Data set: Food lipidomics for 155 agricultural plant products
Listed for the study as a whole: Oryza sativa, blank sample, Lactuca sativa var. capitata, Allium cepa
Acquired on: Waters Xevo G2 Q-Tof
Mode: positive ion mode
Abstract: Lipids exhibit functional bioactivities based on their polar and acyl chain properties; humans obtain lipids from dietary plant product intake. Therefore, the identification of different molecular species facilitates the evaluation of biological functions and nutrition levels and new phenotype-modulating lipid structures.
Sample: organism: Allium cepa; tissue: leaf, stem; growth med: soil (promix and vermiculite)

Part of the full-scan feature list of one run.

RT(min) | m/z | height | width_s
10.08 | 1035.919 | 4.1e2 | 1
10.08 | 652.687 | 2.9e2 | 4
10.08 | 537.443 | 2.8e2 | 4
10.08 | 149.021 | 9.6e2 | 2
10.08 | 1059.009 | 7.1e2 | 2
10.08 | 910.810 | 6.7e2 | 1
10.08 | 1025.904 | 4.8e2 | 5
10.08 | 423.452 | 3.9e2 | 4
10.08 | 1193.025 | 3.4e2 | 4
10.08 | 139.053 | 2.6e2 | 3
10.09 | 1058.988 | 6.0e2 | 4
10.09 | 1191.004 | 6.0e2 | 2
10.09 | 1148.900 | 2.6e2 | 1
10.09 | 797.787 | 6.4e2 | 2
10.09 | 688.493 | 5.1e2 | 2
10.09 | 1061.007 | 2.8e2 | 2
10.10 | 536.431 | 1.0e3 | 1
10.10 | 893.554 | 7.4e2 | 3
10.10 | 986.898 | 3.6e2 | 3
10.10 | 537.449 | 3.1e2 | 4
10.10 | 188.956 | 9.7e2 | 5
10.10 | 872.566 | 8.1e2 | 3
10.10 | 690.501 | 7.3e2 | 4
10.10 | 392.285 | 5.5e2 | 3
10.11 | 871.577 | 1.2e3 | 6
10.11 | 758.565 | 3.9e2 | 8
10.11 | 129.105 | 3.8e2 | 3
10.11 | 151.122 | 3.8e2 | 2
10.11 | 692.516 | 2.6e2 | 2
10.11 | 1191.011 | 8.0e2 | 3
10.11 | 190.961 | 5.0e2 | 1
10.11 | 959.869 | 3.7e2 | 1
10.12 | 976.918 | 6.4e2 | 2
10.12 | 575.483 | 4.9e2 | 2
10.12 | 1149.871 | 3.2e2 | 4
10.12 | 860.814 | 2.6e2 | 3
10.12 | 130.049 | 2.7e2 | 1
10.13 | 171.150 | 3.6e2 | 7
10.13 | 188.960 | 6.5e2 | 3
10.13 | 848.818 | 5.8e2 | 5
10.13 | 371.310 | 3.2e2 | 2
10.14 | 279.154 | 6.3e2 | 1
10.14 | 691.508 | 4.2e2 | 3
10.14 | 536.447 | 3.2e2 | 2
10.14 | 1193.004 | 2.6e2 | 2
10.14 | 946.885 | 6.5e2 | 1
10.14 | 129.103 | 5.7e2 | 3
10.14 | 908.875 | 4.7e2 | 4
10.14 | 688.504 | 2.5e2 | 2
10.15 | 759.558 | 2.7e2 | 1
10.15 | 169.126 | 2.6e2 | 2
10.16 | 978.721 | 5.8e2 | 2
10.16 | 893.537 | 5.2e2 | 4
10.16 | 167.035 | 3.6e2 | 3
10.16 | 207.155 | 5.6e2 | 2
10.16 | 913.839 | 5.1e2 | 2
10.16 | 241.203 | 4.2e2 | 2
10.16 | 1018.907 | 2.6e2 | 2
10.17 | 872.570 | 7.2e2 | 3
10.17 | 841.771 | 4.1e2 | 4
10.17 | 964.944 | 3.2e2 | 2
10.17 | 613.573 | 3.0e2 | 2
10.17 | 877.847 | 1.1e3 | 5
10.17 | 891.778 | 3.2e2 | 6
10.17 | 716.529 | 2.9e2 | 2
10.18 | 636.637 | 6.8e2 | 3
10.18 | 928.889 | 6.5e2 | 2
10.18 | 927.692 | 5.9e2 | 2
10.18 | 1048.905 | 5.7e2 | 4
10.18 | 925.692 | 5.6e2 | 4
10.18 | 714.484 | 4.7e2 | 2
10.18 | 758.572 | 3.9e2 | 3
10.18 | 619.615 | 1.1e3 | 2
10.18 | 929.835 | 3.7e2 | 3
10.18 | 169.132 | 3.0e2 | 3
10.19 | 977.709 | 1.3e3 | 3
10.19 | 872.584 | 1.0e3 | 4
10.19 | 927.864 | 1.0e3 | 6
10.19 | 952.837 | 5.7e2 | 5
10.19 | 913.854 | 5.0e2 | 4
10.19 | 898.841 | 4.8e2 | 6
10.19 | 991.845 | 4.8e2 | 5
10.19 | 338.342 | 4.0e2 | 7
10.19 | 979.726 | 3.4e2 | 2
10.19 | 908.841 | 2.6e2 | 3
10.20 | 975.708 | 9.8e2 | 4
10.20 | 118.086 | 5.6e2 | 8
10.20 | 1177.031 | 3.9e2 | 2
10.20 | 926.682 | 3.7e2 | 5
10.20 | 927.672 | 3.2e2 | 2
10.20 | 850.837 | 2.5e2 | 3
10.20 | 878.853 | 1.0e3 | 4
10.20 | 636.648 | 6.8e2 | 3
10.20 | 889.851 | 4.8e2 | 2
10.20 | 1049.899 | 4.3e2 | 5
10.20 | 630.593 | 3.7e2 | 3
10.20 | 637.642 | 3.5e2 | 3
10.20 | 782.596 | 3.4e2 | 4
10.21 | 279.164 | 4.9e2 | 3
10.22 | 1575.412 | 7.7e2 | 1
10.22 | 619.610 | 6.6e2 | 2
10.22 | 758.586 | 5.5e2 | 3
10.22 | 914.860 | 5.2e2 | 5
10.23 | 912.850 | 1.0e3 | 4
10.23 | 928.699 | 2.7e2 | 3
10.23 | 942.860 | 2.6e2 | 2
10.23 | 935.893 | 2.5e2 | 3
10.23 | 991.878 | 3.9e2 | 2
10.23 | 891.797 | 3.7e2 | 4
10.23 | 796.778 | 6.6e2 | 4
10.23 | 991.889 | 3.7e2 | 2
10.24 | 893.548 | 4.8e2 | 2
10.24 | 978.884 | 3.4e2 | 2
10.24 | 111.092 | 2.8e2 | 11
10.24 | 782.549 | 2.7e2 | 3
10.24 | 871.572 | 1.4e3 | 5
10.24 | 1010.932 | 5.2e2 | 1
10.25 | 167.032 | 7.9e2 | 2
10.25 | 338.347 | 2.9e2 | 3
10.25 | 907.509 | 2.8e2 | 3
10.25 | 613.573 | 2.5e2 | 3
10.25 | 190.963 | 5.2e2 | 2
10.25 | 877.796 | 2.8e2 | 2
10.26 | 690.500 | 6.0e2 | 4
10.26 | 895.543 | 5.1e2 | 2
10.26 | 913.852 | 4.4e2 | 3
10.26 | 991.863 | 3.5e2 | 2
10.26 | 536.437 | 8.5e2 | 3
10.26 | 796.769 | 6.5e2 | 3
10.27 | 894.547 | 5.0e2 | 2
10.27 | 912.872 | 4.8e2 | 2
10.27 | 338.340 | 3.2e2 | 2
10.27 | 666.720 | 7.4e2 | 2
10.27 | 167.037 | 2.9e2 | 3
10.28 | 170.131 | 8.4e2 | 4
10.28 | 758.567 | 5.4e2 | 4
10.28 | 976.907 | 3.5e2 | 2
10.28 | 892.529 | 3.0e2 | 2
10.30 | 871.571 | 1.4e3 | 17
10.30 | 872.531 | 5.4e2 | 2
10.30 | 782.552 | 3.4e2 | 4
10.30 | 973.888 | 2.7e2 | 1
10.30 | 715.497 | 2.6e2 | 2
10.30 | 691.497 | 4.3e2 | 4
10.30 | 427.383 | 2.8e2 | 2
10.30 | 667.695 | 4.1e2 | 2
10.31 | 149.932 | 9.0e2 | 9
10.31 | 893.531 | 8.5e2 | 5
10.31 | 169.133 | 3.7e2 | 1
10.31 | 129.104 | 3.5e2 | 2
10.31 | 999.910 | 3.4e2 | 4
10.31 | 650.684 | 4.3e2 | 2
10.31 | 820.853 | 3.4e2 | 2
10.32 | 690.498 | 7.1e2 | 4
10.32 | 894.583 | 2.7e2 | 2
10.33 | 668.720 | 5.0e2 | 2
10.33 | 680.739 | 4.6e2 | 2
10.33 | 998.914 | 3.0e2 | 1
10.34 | 338.338 | 4.7e2 | 4
10.34 | 758.568 | 4.3e2 | 8
10.34 | 693.742 | 2.6e2 | 2
10.34 | 190.959 | 9.5e2 | 8
10.34 | 392.273 | 5.0e2 | 1
10.34 | 207.161 | 3.3e2 | 4
10.34 | 707.737 | 2.7e2 | 4
10.34 | 171.151 | 2.5e2 | 1
10.35 | 149.023 | 1.1e3 | 11
10.35 | 1205.017 | 1.0e3 | 2
10.35 | 692.726 | 7.6e2 | 4
10.35 | 690.507 | 6.6e2 | 5
10.35 | 537.435 | 2.7e2 | 5
10.35 | 1315.393 | 7.1e2 | 3
10.35 | 782.580 | 3.2e2 | 3
10.35 | 1317.411 | 2.8e2 | 5
10.35 | 149.928 | 5.2e2 | 4
10.35 | 968.926 | 4.3e2 | 1
10.36 | 1206.081 | 1.2e3 | 5
10.36 | 338.350 | 3.0e2 | 3
10.36 | 575.507 | 2.7e2 | 3
10.36 | 536.435 | 8.5e2 | 2
10.36 | 894.545 | 8.0e2 | 3
10.36 | 650.693 | 6.0e2 | 6
10.36 | 923.875 | 4.1e2 | 5
10.36 | 171.147 | 3.1e2 | 4
10.37 | 961.897 | 1.1e3 | 2
10.37 | 715.517 | 3.5e2 | 2
10.37 | 707.745 | 3.5e2 | 4
10.37 | 691.510 | 3.1e2 | 2
10.38 | 1017.729 | 1.2e3 | 4
10.38 | 931.824 | 5.3e2 | 4
10.38 | 689.477 | 2.6e2 | 4
10.39 | 167.040 | 3.0e2 | 5
10.39 | 695.458 | 2.8e2 | 6
10.40 | 967.891 | 1.5e3 | 5
10.40 | 969.924 | 4.0e2 | 4
10.40 | 986.924 | 3.1e2 | 4
10.40 | 698.660 | 2.9e2 | 5
10.42 | 977.707 | 1.2e3 | 5
10.42 | 1015.730 | 8.3e2 | 5
10.42 | 1018.749 | 5.9e2 | 4
